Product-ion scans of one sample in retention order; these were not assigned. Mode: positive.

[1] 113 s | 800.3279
280.0962 1000;
540.2120 269;
540.7141 202;
345.0758 169;
410.1537 131;
363.0865 104;
541.2115 99;
605.1934 77;
281.0990 73;
410.6567 54;
283.1046 37

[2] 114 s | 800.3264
280.0963 1000;
540.2116 255;
345.0753 188;
540.7128 174;
410.1535 104;
363.0857 96;
541.2090 73;
605.1916 58;
410.6546 52;
281.0975 50;
283.1045 39

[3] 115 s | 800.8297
280.0965 1000;
540.2128 249;
345.0760 178;
540.7148 172;
410.1552 123;
541.2145 92;
363.0874 77;
283.1043 73;
281.0993 64;
410.6570 59;
605.1920 57;
670.2734 31

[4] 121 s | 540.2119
283.1048 1000;
280.0962 187;
345.0753 153;
363.0856 101;
335.0914 98;
299.0689 92;
284.1075 82;
317.0818 72;
410.1567 40;
261.1234 38;
410.6562 35

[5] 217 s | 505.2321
291.1451 1000;
313.1064 422;
295.0956 386;
84.9592 305;
331.1183 279;
267.1002 173;
285.1129 167;
505.2318 161;
249.0907 125;
303.1234 93;
292.1465 54

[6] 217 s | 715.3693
313.1063 1000;
295.0960 825;
331.1172 744;
505.2329 730;
523.2424 268;
506.2368 166;
314.1102 166;
296.0995 122;
332.1193 81;
84.9598 56;
249.0897 53;
267.1005 50;
285.1112 49;
303.1230 43

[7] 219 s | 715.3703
313.1068 1000;
295.0959 863;
505.2337 695;
331.1181 688;
523.2444 221;
506.2355 147;
314.1101 117;
296.0993 110;
332.1219 82;
524.2477 68;
84.9588 61;
267.1017 59;
285.1095 55

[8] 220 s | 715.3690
313.1067 1000;
295.0956 864;
505.2329 690;
331.1176 677;
523.2428 297;
506.2345 187;
314.1100 150;
296.0984 147;
332.1206 85;
524.2457 80;
285.1112 64;
267.1004 55;
84.9585 53;
249.0909 41

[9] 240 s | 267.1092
267.1097 1000;
256.1156 127;
247.1089 43;
256.6159 29

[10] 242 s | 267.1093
267.1096 1000;
256.1142 135;
247.1095 42;
256.6159 30

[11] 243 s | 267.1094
267.1097 1000;
256.1136 107;
247.1079 33;
256.6161 26

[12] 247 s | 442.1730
198.0516 1000;
267.1098 572;
233.1250 204;
199.0552 122;
268.1129 122;
245.1271 76;
199.1288 69;
211.1417 53;
197.1281 41

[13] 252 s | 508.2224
267.1097 1000;
264.1013 405;
268.1127 55;
386.1617 42;
245.1277 40;
291.1446 33;
265.1039 31

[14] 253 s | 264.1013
264.1023 1000;
199.0633 122;
219.0909 109;
91.0535 99;
160.0535 78;
120.0810 77;
70.0642 66;
138.0562 66;
245.1284 59;
151.0458 47

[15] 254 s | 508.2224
267.1100 1000;
264.1012 337;
268.1145 53;
386.1626 41;
291.1448 34

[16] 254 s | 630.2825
264.1014 1000;
386.1609 285;
386.6636 162;
265.1062 64;
245.1277 51

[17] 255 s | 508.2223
267.1099 1000;
264.1007 383;
386.1615 53;
268.1111 45;
291.1449 45;
245.1273 43

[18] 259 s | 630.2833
264.1017 1000;
386.1610 230;
386.6631 127;
250.0859 60;
266.0971 57;
265.1036 55;
387.1653 41

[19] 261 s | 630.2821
264.1016 1000;
386.1622 315;
386.6628 172;
265.1026 45;
387.1667 43

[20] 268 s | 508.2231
267.1096 1000;
264.1009 334;
291.1441 58;
268.1131 51;
386.1626 38

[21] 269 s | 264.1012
264.1015 1000;
120.0804 96;
169.0566 92;
199.0630 89;
91.0541 88;
245.1281 85;
160.0504 85;
70.0649 54;
142.0404 51;
138.0554 49

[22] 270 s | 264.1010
264.1013 1000;
199.0626 120;
91.0539 110;
169.0562 77;
120.0800 70;
245.1286 65;
70.0646 64;
160.0526 60;
142.0416 50

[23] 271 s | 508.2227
267.1098 1000;
264.1010 444;
291.1443 90;
245.1279 48;
386.1611 47;
265.1029 42;
268.1123 34

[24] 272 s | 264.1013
264.1014 1000;
120.0806 138;
199.0624 114;
91.0537 100;
169.0575 86;
160.0516 79;
245.1282 72;
70.0642 56;
129.0495 56;
151.0462 50

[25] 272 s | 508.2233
267.1096 1000;
264.1013 448;
291.1456 96;
268.1125 49;
386.1617 40;
245.1281 38;
265.1049 38

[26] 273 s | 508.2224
267.1100 1000;
264.1018 488;
291.1442 114;
245.1285 50;
268.1129 49;
386.1619 48

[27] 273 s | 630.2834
264.1014 1000;
386.1626 316;
386.6641 152;
265.1048 43;
387.1652 43;
266.0979 34;
508.7255 31

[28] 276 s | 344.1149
245.0755 1000;
236.0705 825;
273.0543 238;
130.0649 231;
255.0426 229;
199.0863 217;
155.0416 160;
344.1156 140;
291.0661 118;
157.0763 98;
137.0298 77;
264.1014 66;
229.0954 61;
128.0250 58;
97.9920 57;
146.0345 57;
299.0458 51

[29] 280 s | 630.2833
264.1018 1000;
386.1623 275;
386.6638 118;
265.1032 66;
245.1277 35;
389.1708 32;
387.1649 30

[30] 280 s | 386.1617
264.1015 1000;
301.0847 140;
283.0743 120;
319.0972 79;
245.1284 77;
120.0807 69;
265.1051 40;
70.0647 37;
228.0812 36

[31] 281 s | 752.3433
264.1018 1000;
386.1633 137;
508.2230 133;
508.7248 94;
265.1043 67;
386.6636 62;
509.2283 33

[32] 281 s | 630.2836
264.1014 1000;
386.1619 249;
386.6645 144;
265.1042 67;
387.1635 41;
245.1291 35;
508.2214 31

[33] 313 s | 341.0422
341.0427 1000;
325.0117 633;
339.0438 518;
123.0658 336;
323.0142 324;
231.0879 136;
216.0992 117;
324.0163 115;
326.0141 112;
215.0915 103;
297.0144 54;
259.0843 45;
188.1040 45;
187.0963 41

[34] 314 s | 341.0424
341.0429 1000;
325.0114 632;
339.0450 576;
323.0130 322;
123.0660 288;
231.0880 145;
216.0997 127;
326.0141 125;
215.0922 106;
324.0161 104;
297.0171 59;
245.1034 47;
81.0445 42;
259.0836 41;
310.9960 41;
187.0972 36;
188.1044 36

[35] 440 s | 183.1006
183.1004 1000;
126.0307 140;
87.0064 45

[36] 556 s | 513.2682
291.1442 1000;
513.2704 198;
123.0655 173;
292.1462 137;
223.1316 80;
261.0970 44;
275.1127 43;
245.1023 40

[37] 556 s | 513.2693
291.1443 1000;
513.2707 223;
123.0655 180;
292.1483 165;
223.1318 86;
261.0974 58;
245.1025 38;
230.1157 36;
276.1192 31

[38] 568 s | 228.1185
217.1132 1000;
208.1078 339;
140.0375 218;
158.0481 127;
226.1198 104

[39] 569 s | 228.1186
217.1124 1000;
208.1082 381;
158.0481 202;
140.0377 184;
192.0889 154;
209.0975 87

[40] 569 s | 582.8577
395.2327 1000;
582.8581 593;
404.2378 561;
395.7340 435;
404.7392 284;
376.2598 279;
396.2367 128;
405.2431 86;
396.7355 35

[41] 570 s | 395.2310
395.2316 1000;
376.2583 974;
302.1853 562;
377.2615 365;
275.1743 231;
303.1884 140;
292.2028 99;
293.1864 94;
378.2651 71;
217.1118 70;
208.1078 46;
276.1774 41;
218.1274 37;
209.1269 30

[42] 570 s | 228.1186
217.1128 1000;
208.1073 362;
140.0367 176;
226.1189 140;
158.0479 109;
209.0993 92;
176.0590 66

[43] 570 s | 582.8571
395.2320 1000;
582.8591 656;
404.2375 576;
395.7336 442;
404.7395 251;
376.2586 153;
396.2347 138;
405.2411 83

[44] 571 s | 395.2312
395.2314 1000;
376.2585 850;
302.1855 481;
377.2621 374;
275.1748 173;
303.1887 117;
217.1124 71;
292.2012 65;
293.1849 60;
209.1277 44;
276.1771 43;
378.2645 41;
218.1280 40

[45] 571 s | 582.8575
395.2321 1000;
582.8581 678;
404.2376 542;
395.7329 481;
404.7394 285;
396.2352 129;
376.2596 86;
405.2413 79;
397.2301 31

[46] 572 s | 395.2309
395.2323 1000;
376.2588 739;
302.1860 491;
377.2620 335;
275.1746 201;
303.1893 110;
292.2011 83;
293.1884 82;
217.1118 71;
378.2652 48;
209.1280 46;
218.1288 40;
276.1780 40;
208.1065 33

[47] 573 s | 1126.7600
376.2588 1000;
751.5104 224;
377.2621 218;
752.5138 99

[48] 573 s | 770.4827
398.2406 1000;
399.2439 156;
376.2590 156;
395.2320 151;
582.8579 111;
404.2374 92;
583.3599 84;
393.2852 79;
395.7340 74;
377.2614 43;
404.7409 42;
583.8620 34

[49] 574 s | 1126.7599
376.2586 1000;
751.5115 223;
377.2622 213;
752.5135 100;
394.2692 32

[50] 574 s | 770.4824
398.2404 1000;
376.2585 159;
399.2439 157;
395.2325 125;
582.8578 92;
393.2852 90;
404.2377 84;
583.3602 71;
395.7340 65;
377.2627 42;
404.7395 36

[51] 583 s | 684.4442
119.0845 1000;
415.2108 474;
135.0795 294;
224.2365 263;
270.2422 196;
416.2142 131;
281.1377 94;
120.0881 86;
107.0846 47;
225.2399 41;
129.0536 39;
271.2460 33

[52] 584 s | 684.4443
119.0845 1000;
415.2108 471;
135.0794 284;
224.2363 243;
270.2419 177;
416.2147 125;
281.1374 91;
120.0880 84;
107.0848 44;
225.2394 40;
129.0538 38

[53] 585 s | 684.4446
119.0846 1000;
415.2112 477;
135.0795 290;
224.2363 255;
270.2421 189;
416.2146 123;
281.1376 99;
120.0879 89;
107.0845 49;
225.2400 46;
129.0539 36

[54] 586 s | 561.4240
270.2419 1000;
224.2365 742;
166.0854 542;
292.1899 422;
120.0802 395;
271.2464 170;
225.2397 116;
293.1936 61;
167.0886 52;
95.0842 40;
109.1012 31

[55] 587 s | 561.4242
270.2420 1000;
224.2365 714;
166.0855 542;
292.1904 434;
120.0798 405;
271.2456 160;
225.2402 120;
293.1929 82;
167.0882 54;
109.1002 34;
95.0847 31

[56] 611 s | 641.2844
434.1838 1000;
233.0744 743;
300.1107 595;
434.6861 467;
119.0847 348;
166.0378 230;
435.1872 174;
367.1479 126;
242.0797 119;
175.0427 103;
641.2855 84;
245.0934 54;
236.0884 46;
227.0818 45;
144.0247 41;
120.0875 36

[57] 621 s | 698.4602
119.0844 1000;
415.2106 432;
135.0795 304;
416.2140 112;
238.2520 95;
120.0880 88;
284.2574 87;
281.1376 74;
107.0845 49;
129.0538 37;
136.0828 33

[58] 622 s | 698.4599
119.0844 1000;
415.2104 416;
135.0794 306;
416.2140 121;
238.2522 107;
120.0880 101;
284.2573 98;
281.1375 89;
129.0530 43;
107.0845 42

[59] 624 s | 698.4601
119.0845 1000;
415.2114 388;
135.0796 273;
238.2526 108;
284.2578 92;
416.2151 79;
281.1378 71;
120.0878 69;
107.0846 42;
129.0538 36;
147.0649 32

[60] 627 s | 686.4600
119.0846 1000;
415.2101 420;
135.0795 272;
226.2521 207;
272.2585 102;
416.2144 98;
120.0878 93;
281.1379 82;
107.0846 41;
129.0534 38;
111.0435 35;
136.0835 31

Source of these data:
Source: Burkholderia
Instrument: impact
Medium: LB
Strain: Burkholderia multivorans ATCC 17616
Extract: ethyl acetate
Time: 48 h
Dataset: Burkholderia trimethoprim LB
Tags: Burkholderia, Trimethoprim
